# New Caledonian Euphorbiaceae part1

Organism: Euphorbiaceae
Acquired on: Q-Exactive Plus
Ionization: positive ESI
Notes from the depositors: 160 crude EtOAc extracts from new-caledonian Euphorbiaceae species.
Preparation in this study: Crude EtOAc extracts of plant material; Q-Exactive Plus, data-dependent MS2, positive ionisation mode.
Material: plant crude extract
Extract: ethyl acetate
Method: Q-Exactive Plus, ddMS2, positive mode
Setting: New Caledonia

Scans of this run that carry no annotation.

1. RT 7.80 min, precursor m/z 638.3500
109.101(5)
135.117(4)
243.068(9)
244.076(3)
245.047(23)
245.084(9)
261.078(5)
262.086(18)
263.090(5)
271.074(18)
273.091(3)
276.066(19)
277.068(4)
287.058(14)
303.089(12)
304.097(100)
305.103(40)
306.091(21)
307.099(4)
447.256(3)
489.227(9)
490.235(4)
491.245(43)
492.250(17)
493.256(21)
494.258(8)
505.262(5)
506.267(4)
507.276(25)
508.278(11)
509.293(41)
510.296(26)
511.286(16)
534.271(3)
553.279(4)
573.303(4)

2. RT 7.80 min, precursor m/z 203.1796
55.055(8)
64.055(7)
64.059(2)
67.055(4)
69.071(10)
81.070(12)
83.086(5)
91.055(6)
93.070(7)
95.086(38)
105.070(22)
107.086(25)
109.101(27)
119.086(42)
120.089(4)
121.101(15)
123.117(5)
133.101(60)
134.105(4)
135.117(5)
145.101(4)
147.117(59)
148.120(3)
159.117(3)
161.133(31)
174.140(5)
175.148(11)
203.180(100)

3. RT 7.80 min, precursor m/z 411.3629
57.070(9)
69.071(18)
81.070(51)
83.086(11)
93.070(18)
95.086(100)
97.102(10)
105.070(12)
107.086(45)
109.102(67)
119.086(34)
121.101(51)
123.117(25)
133.101(29)
135.117(61)
137.132(15)
145.101(9)
147.117(34)
149.133(40)
159.117(17)
161.132(33)
163.148(36)
173.133(15)
175.148(57)
177.164(29)
187.148(22)
189.164(55)
190.167(10)
191.179(23)
201.164(21)
203.180(44)
215.179(24)
217.195(11)
229.195(13)
393.352(16)
411.363(10)

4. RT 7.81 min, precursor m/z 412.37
69.071(17)
81.070(47)
83.086(14)
93.070(19)
95.086(100)
96.089(12)
97.102(10)
105.070(14)
107.086(43)
109.102(67)
119.086(30)
121.101(54)
123.117(32)
133.101(36)
135.117(52)
136.120(12)
137.133(13)
147.117(33)
149.133(35)
159.117(13)
161.133(35)
163.148(30)
173.132(13)
175.148(58)
176.152(14)
177.164(23)
187.148(17)
189.164(48)
190.167(18)
191.180(25)
201.164(22)
203.180(45)
204.183(13)
215.180(24)
229.195(13)
393.352(10)

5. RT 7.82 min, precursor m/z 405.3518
69.070(31)
81.070(53)
83.086(23)
93.070(27)
95.086(85)
105.070(25)
107.086(63)
109.101(79)
119.086(58)
121.101(100)
123.117(93)
133.101(88)
135.117(45)
137.132(24)
145.101(28)
147.117(45)
149.132(31)
157.101(18)
159.117(37)
161.132(43)
163.148(29)
171.116(18)
173.132(32)
175.148(61)
177.164(26)
185.132(18)
187.148(34)
189.164(34)
201.164(44)
203.179(24)
213.164(18)
215.179(38)
227.179(20)
229.195(26)
267.210(21)
405.352(81)

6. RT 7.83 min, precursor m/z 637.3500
109.102(4)
116.972(27)
121.102(4)
139.988(31)
245.047(14)
245.084(8)
259.100(5)
261.079(5)
262.087(11)
263.093(4)
271.074(15)
273.090(10)
276.066(18)
287.060(9)
290.082(4)
303.089(8)
304.097(100)
305.104(34)
447.256(4)
489.233(11)
491.246(35)
492.253(6)
493.263(17)
504.264(7)
505.264(10)
506.277(6)
507.278(32)
508.281(6)
509.295(56)
510.297(10)
533.270(7)
553.283(10)
571.295(5)
573.309(8)

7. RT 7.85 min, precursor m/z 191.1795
55.055(5)
57.071(3)
64.041(7)
67.055(3)
69.071(21)
79.055(3)
81.070(9)
83.086(11)
93.070(17)
95.086(64)
96.089(3)
97.102(9)
107.086(32)
108.089(2)
109.101(30)
110.105(2)
121.101(65)
122.105(3)
123.117(5)
135.117(54)
136.120(2)
149.132(14)
163.148(2)
191.180(100)

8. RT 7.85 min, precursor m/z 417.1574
81.070(1)
98.097(22)
151.076(1)
182.154(11)
236.010(5)
336.170(1)
417.157(100)

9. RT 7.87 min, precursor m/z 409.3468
67.055(8)
69.070(18)
79.055(6)
81.070(27)
83.086(10)
91.055(9)
93.070(17)
95.086(59)
105.070(21)
107.086(33)
109.102(38)
119.086(29)
121.101(43)
123.117(18)
133.101(35)
135.081(6)
135.117(30)
137.132(11)
145.101(12)
147.117(32)
149.132(17)
159.117(11)
161.133(21)
163.148(14)
173.132(10)
175.148(22)
177.164(17)
187.148(22)
189.164(100)
190.167(9)
191.179(10)
201.164(15)
203.179(27)
215.180(7)
227.180(5)
409.346(10)

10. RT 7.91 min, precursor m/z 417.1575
63.912(7)
63.916(1)
98.097(22)
109.101(1)
151.075(2)
182.154(11)
236.010(4)
333.101(1)
400.129(2)
417.157(100)

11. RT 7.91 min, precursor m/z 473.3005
64.024(14)
95.086(4)
221.019(100)

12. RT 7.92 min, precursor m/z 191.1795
55.055(6)
57.070(3)
67.055(4)
69.070(25)
79.054(4)
81.070(12)
83.086(15)
93.070(22)
95.086(68)
96.089(2)
97.101(10)
107.086(40)
109.101(38)
110.071(3)
111.117(3)
121.101(74)
122.104(4)
123.117(8)
133.101(4)
135.117(64)
136.120(3)
149.082(5)
149.132(16)
163.148(3)
191.179(100)

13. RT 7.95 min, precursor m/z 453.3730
57.071(9)
64.060(6)
67.055(9)
69.070(11)
81.070(71)
83.086(6)
93.070(6)
95.086(94)
96.089(4)
97.102(5)
105.070(6)
107.086(11)
109.101(33)
119.086(7)
121.101(13)
123.117(29)
131.085(4)
133.101(9)
135.117(13)
137.132(100)
138.136(5)
145.101(8)
147.117(9)
149.132(9)
159.116(6)
161.132(7)
171.117(4)
173.133(6)
179.179(5)
185.132(4)
187.036(5)
187.148(6)
189.164(5)
201.164(6)
227.179(5)
229.195(5)

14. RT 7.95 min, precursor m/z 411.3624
57.071(15)
67.055(16)
69.071(31)
71.086(11)
81.070(66)
83.086(18)
93.070(26)
95.086(100)
96.089(11)
97.102(18)
105.070(23)
107.086(48)
109.101(64)
119.086(28)
121.101(53)
123.117(36)
133.101(30)
135.117(68)
137.132(33)
145.101(18)
147.117(35)
149.132(40)
157.101(11)
159.117(21)
161.132(32)
163.148(35)
173.132(12)
175.148(19)
177.164(12)
187.148(11)
189.163(22)
191.179(18)
201.164(13)
203.179(21)
217.195(13)
411.361(11)

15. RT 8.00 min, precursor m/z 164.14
72.938(11)
90.948(4)
107.086(3)
113.964(43)
115.943(2)
122.071(2)
131.974(8)
135.104(2)
164.143(100)

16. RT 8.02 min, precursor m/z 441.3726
55.055(13)
57.071(16)
64.022(25)
67.055(16)
69.071(26)
81.070(50)
83.086(23)
93.070(27)
95.086(100)
97.102(15)
105.070(22)
107.086(55)
109.102(86)
119.086(49)
121.101(60)
123.117(39)
133.101(52)
135.117(66)
137.133(22)
145.101(20)
147.117(46)
149.133(53)
159.117(29)
161.133(43)
163.148(31)
173.133(17)
175.148(26)
177.164(16)
187.148(21)
189.164(31)
191.179(25)
201.164(20)
203.180(32)
204.184(12)
205.159(15)
217.195(25)

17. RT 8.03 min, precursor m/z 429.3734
55.055(18)
57.071(56)
69.071(61)
71.086(38)
81.071(63)
83.086(44)
85.102(24)
93.070(28)
95.086(87)
97.065(51)
97.102(27)
105.070(25)
107.086(40)
109.065(40)
109.102(62)
111.117(19)
119.086(35)
121.101(55)
123.117(26)
133.101(32)
135.117(50)
137.060(64)
145.101(25)
147.117(35)
149.133(36)
159.117(19)
161.132(29)
163.112(24)
163.148(27)
165.091(79)
173.133(23)
175.112(31)
175.148(19)
177.164(19)
179.071(50)
311.295(100)

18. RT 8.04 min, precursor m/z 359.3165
55.055(8)
57.034(9)
57.071(100)
67.055(21)
69.071(21)
71.086(87)
81.071(36)
83.086(20)
85.102(51)
95.086(57)
97.102(20)
109.102(26)
111.117(4)
121.102(4)
123.117(11)

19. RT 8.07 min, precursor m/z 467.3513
63.939(6)
69.071(3)
81.070(4)
83.086(2)
89.060(2)
93.071(3)
95.086(7)
105.070(2)
107.086(3)
109.102(7)
119.086(4)
121.101(6)
123.117(4)
133.101(5)
135.117(5)
137.133(2)
147.117(5)
149.133(4)
159.117(2)
161.132(4)
163.149(2)
173.133(2)
175.148(3)
177.127(5)
189.128(2)
189.164(2)
199.112(2)
201.128(10)
201.164(2)
203.143(23)
203.180(9)
205.159(28)
215.144(2)
217.160(2)
407.331(9)
467.351(100)

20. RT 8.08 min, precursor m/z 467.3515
69.070(13)
81.070(17)
83.086(9)
89.060(8)
93.070(8)
95.086(24)
105.070(8)
107.086(14)
109.101(24)
119.086(12)
121.101(18)
123.117(14)
133.101(13)
135.117(14)
137.132(7)
147.117(15)
149.132(11)
161.132(16)
163.148(7)
175.148(7)
177.127(22)
189.127(9)
189.163(8)
199.111(8)
201.127(34)
203.143(90)
203.179(34)
204.146(19)
204.182(8)
205.159(100)
206.162(24)
215.143(8)
217.159(8)
407.330(27)
408.334(14)
467.351(74)

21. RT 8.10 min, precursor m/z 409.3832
57.071(7)
64.019(7)
67.055(9)
69.070(20)
81.070(48)
83.086(12)
93.070(16)
95.086(100)
97.101(9)
105.070(10)
107.086(30)
109.101(71)
111.117(8)
119.086(21)
121.101(45)
123.117(32)
133.101(21)
135.117(31)
137.132(47)
147.117(16)
149.132(26)
159.117(9)
161.132(20)
163.148(22)
173.132(8)
175.148(15)
177.163(13)
187.148(10)
189.164(24)
191.179(13)
201.164(8)
203.179(16)
215.179(8)
217.195(9)
229.195(22)
257.226(9)

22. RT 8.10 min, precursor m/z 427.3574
57.070(12)
67.055(12)
69.070(31)
81.070(56)
83.086(21)
93.070(19)
95.086(100)
97.102(17)
105.070(13)
107.086(45)
109.101(98)
111.117(12)
119.086(23)
121.101(52)
123.117(39)
133.101(30)
135.117(49)
137.132(32)
145.101(10)
147.117(28)
149.132(34)
159.117(13)
161.132(33)
163.148(35)
165.091(21)
173.132(12)
175.148(20)
177.164(19)
179.143(10)
187.148(12)
189.164(28)
191.179(15)
201.164(13)
203.179(24)
205.158(10)
215.179(10)

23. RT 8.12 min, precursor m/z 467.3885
57.070(11)
67.055(10)
69.070(15)
81.070(70)
83.086(10)
93.070(12)
95.086(100)
105.070(12)
107.086(26)
109.101(39)
119.085(11)
121.101(22)
123.117(32)
131.086(8)
133.101(22)
135.117(22)
137.132(75)
145.101(11)
147.117(13)
149.132(16)
159.117(11)
161.132(11)
163.148(7)
173.132(11)
175.148(7)
185.132(8)
187.148(11)
189.163(12)
191.179(7)
201.164(8)
203.143(11)
203.179(8)
205.158(10)
215.179(7)
227.179(8)
229.195(7)

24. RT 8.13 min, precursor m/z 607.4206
145.029(36)
146.032(4)
177.055(100)
178.058(14)

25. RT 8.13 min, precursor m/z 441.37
55.055(11)
67.055(12)
69.071(25)
81.070(51)
83.086(18)
93.071(21)
95.086(100)
97.102(14)
105.070(20)
107.086(53)
109.102(88)
119.086(33)
121.101(60)
123.117(34)
133.101(35)
135.117(53)
137.132(17)
145.101(19)
147.117(34)
149.133(50)
159.117(23)
161.133(30)
163.148(46)
173.132(19)
175.149(38)
177.164(22)
187.149(20)
189.164(30)
191.180(29)
201.164(26)
203.180(27)
205.123(13)
205.196(17)
215.180(14)
219.139(14)
423.320(20)

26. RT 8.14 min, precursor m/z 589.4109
145.028(29)
146.032(3)
177.055(100)
178.058(15)

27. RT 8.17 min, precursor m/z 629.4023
81.070(4)
89.060(3)
112.938(3)
185.218(3)
191.978(3)
202.880(3)
293.179(3)
462.272(4)
629.402(100)

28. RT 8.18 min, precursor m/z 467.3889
55.055(10)
57.071(21)
67.055(19)
69.070(22)
71.086(8)
81.070(79)
83.086(17)
89.060(9)
93.070(16)
95.086(100)
97.102(7)
105.070(15)
107.086(29)
109.101(56)
119.086(20)
121.101(25)
123.117(38)
131.085(8)
133.101(23)
135.117(26)
137.132(76)
145.101(12)
147.116(18)
149.132(25)
159.117(11)
161.132(15)
163.148(11)
173.132(10)
175.148(8)
185.133(7)
187.148(16)
189.163(15)
191.180(7)
201.164(8)
215.180(7)
227.179(7)

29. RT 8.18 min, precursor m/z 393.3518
63.990(26)
69.070(34)
81.070(64)
83.086(19)
93.070(19)
95.086(100)
105.070(19)
107.086(35)
109.101(69)
119.085(32)
121.101(38)
123.117(36)
133.101(23)
135.117(29)
137.132(37)
145.101(26)
147.116(29)
149.132(55)
159.117(39)
161.132(27)
163.148(39)
173.132(22)
175.148(42)
177.163(27)
187.148(43)
189.163(29)
201.163(29)
203.179(44)
213.164(31)
215.179(39)
227.179(25)
241.195(28)
243.210(31)
255.210(40)
269.225(22)
393.352(60)

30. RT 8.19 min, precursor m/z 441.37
55.055(22)
57.071(20)
67.055(14)
69.071(35)
81.070(57)
83.086(25)
93.070(26)
95.086(100)
97.102(23)
105.070(15)
107.086(51)
109.102(88)
111.081(11)
119.086(32)
121.101(59)
123.117(53)
133.101(26)
135.117(43)
137.132(20)
145.101(13)
147.117(32)
149.133(44)
159.117(14)
161.133(33)
163.148(25)
173.132(17)
175.148(24)
177.164(14)
187.148(22)
189.164(32)
191.180(22)
201.164(16)
203.180(19)
215.180(14)
217.159(11)
235.170(15)
